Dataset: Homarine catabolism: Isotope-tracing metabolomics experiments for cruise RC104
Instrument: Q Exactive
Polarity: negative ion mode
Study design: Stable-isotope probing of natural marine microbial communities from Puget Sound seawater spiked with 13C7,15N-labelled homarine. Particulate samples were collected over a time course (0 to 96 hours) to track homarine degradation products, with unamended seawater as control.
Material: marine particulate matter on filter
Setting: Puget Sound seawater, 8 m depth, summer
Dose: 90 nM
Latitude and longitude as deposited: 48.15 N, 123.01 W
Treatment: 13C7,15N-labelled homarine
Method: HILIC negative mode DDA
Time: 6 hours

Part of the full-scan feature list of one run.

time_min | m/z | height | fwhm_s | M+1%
2.12 | 147.0667 | 4.6e4 | 7 | -
2.12 | 157.0511 | 4.1e4 | 8 | -
2.12 | 133.0590 | 2.2e4 | 22 | -
2.12 | 116.0243 | 2.1e4 | 11 | -
2.12 | 119.0239 | 1.7e4 | 11 | -
2.12 | 287.1137 | 1.6e4 | 13 | -
2.12 | 139.0503 | 1.5e4 | 12 | -
2.12 | 265.1575 | 1.4e4 | 8 | -
2.12 | 161.0461 | 1.4e4 | 15 | -
2.12 | 110.0236 | 1.3e4 | 41 | -
2.12 | 161.0600 | 1.3e4 | 10 | -
2.14 | 138.0186 | 3.9e4 | 31 | -
2.14 | 514.3242 | 3.8e4 | 22 | -
2.14 | 193.1075 | 3.6e4 | 14 | -
2.14 | 255.0874 | 3.1e4 | 18 | -
2.14 | 327.2290 | 1.7e4 | 9 | -
2.14 | 89.0416 | 1.7e4 | 18 | -
2.14 | 109.0759 | 1.4e4 | 12 | -
2.16 | 105.0545 | 3.1e4 | 16 | -
2.16 | 125.0597 | 3.0e4 | 26 | -
2.16 | 217.0418 | 2.8e4 | 8 | -
2.16 | 155.0341 | 2.0e4 | 8 | -
2.16 | 209.0816 | 1.4e4 | 15 | -
2.16 | 317.0910 | 1.3e4 | 11 | -
2.19 | 179.0376 | 7.9e4 | 16 | -
2.19 | 152.0344 | 1.6e4 | 33 | -
2.19 | 124.0005 | 1.6e4 | 49 | -
2.19 | 96.9836 | 1.3e4 | 8 | -
2.21 | 171.1019 | 9.1e4 | 27 | 14
2.21 | 61.0169 | 6.7e4 | 8 | -
2.21 | 209.0074 | 4.3e4 | 18 | -
2.21 | 61.0364 | 3.0e4 | 12 | -
2.21 | 338.2450 | 2.6e4 | 15 | -
2.21 | 229.1554 | 2.0e4 | 18 | -
2.21 | 197.1179 | 2.0e4 | 11 | -
2.21 | 212.2371 | 1.9e4 | 19 | -
2.21 | 345.1707 | 1.8e4 | 16 | -
2.21 | 211.9118 | 1.6e4 | 20 | -
2.21 | 180.9573 | 1.3e4 | 14 | -
2.23 | 129.0546 | 3.5e4 | 24 | -
2.23 | 401.2404 | 2.6e4 | 16 | -
2.23 | 136.0029 | 2.4e4 | 19 | -
2.23 | 196.0246 | 1.8e4 | 16 | -
2.26 | 228.1602 | 2.1e4 | 8 | -
2.26 | 451.3293 | 2.0e4 | 22 | -
2.26 | 239.0922 | 1.7e4 | 20 | -
2.26 | 301.2019 | 1.3e4 | 7 | -
2.26 | 169.0134 | 1.3e4 | 34 | -
2.27 | 74.9895 | 4.9e4 | 18 | -
2.27 | 93.0001 | 4.6e4 | 19 | -
2.27 | 375.1296 | 3.3e4 | 16 | -
2.27 | 211.0972 | 2.4e4 | 18 | -
2.30 | 305.1242 | 9.9e4 | 8 | -
2.30 | 199.0066 | 6.9e4 | 18 | -
2.30 | 211.2808 | 3.7e4 | 8 | -
2.30 | 287.1290 | 3.5e4 | 14 | -
2.30 | 93.0177 | 3.3e4 | 19 | -
2.30 | 193.0500 | 1.9e4 | 20 | -
2.32 | 189.1126 | 4.9e4 | 7 | -
2.32 | 224.9848 | 4.2e4 | 29 | -
2.32 | 223.0609 | 2.5e4 | 10 | -
2.32 | 367.2127 | 2.5e4 | 27 | -
2.32 | 111.0440 | 1.8e4 | 27 | -
2.32 | 164.0344 | 1.8e4 | 97 | -
2.32 | 360.2391 | 1.2e4 | 8 | -
2.35 | 241.0715 | 4.7e4 | 14 | -
2.35 | 163.0393 | 4.2e4 | 10 | -
2.35 | 273.0981 | 2.6e4 | 12 | -
2.35 | 153.0184 | 2.3e4 | 11 | -
2.35 | 337.1505 | 2.2e4 | 7 | -
2.35 | 180.0328 | 2.1e4 | 15 | -
2.37 | 183.1020 | 1.1e5 | 9 | -
2.37 | 225.1605 | 9.4e4 | 11 | 20
2.37 | 131.0703 | 8.6e4 | 7 | -
2.37 | 213.0432 | 7.3e4 | 8 | -
2.37 | 379.1157 | 4.4e4 | 7 | 35
2.37 | 225.0764 | 2.6e4 | 24 | -
2.37 | 97.0283 | 2.2e4 | 14 | -
2.37 | 195.0658 | 1.5e4 | 15 | -
2.39 | 157.0861 | 1.1e5 | 8 | -
2.39 | 193.0863 | 9.1e4 | 7 | -
2.39 | 139.0060 | 8.3e4 | 9 | -
2.39 | 261.1343 | 7.8e4 | 4 | -
2.39 | 143.0703 | 7.1e4 | 6 | -
2.39 | 135.0441 | 5.4e4 | 6 | -
2.39 | 169.0863 | 5.4e4 | 7 | -
2.39 | 214.1442 | 5.2e4 | 9 | -
2.39 | 187.0604 | 4.9e4 | 7 | -
2.39 | 185.0814 | 4.7e4 | 9 | -
2.39 | 417.2284 | 4.6e4 | 7 | -
2.39 | 92.0204 | 4.6e4 | 15 | -
2.39 | 173.1175 | 4.5e4 | 7 | -
2.39 | 215.1180 | 4.0e4 | 6 | -
2.39 | 127.0390 | 4.0e4 | 6 | -
2.39 | 171.0653 | 3.7e4 | 11 | -
2.39 | 297.1707 | 3.6e4 | 6 | -
2.39 | 259.0824 | 3.3e4 | 6 | -
2.39 | 173.0818 | 3.2e4 | 12 | -
2.39 | 201.0763 | 3.1e4 | 14 | -
2.39 | 169.0498 | 2.9e4 | 8 | -
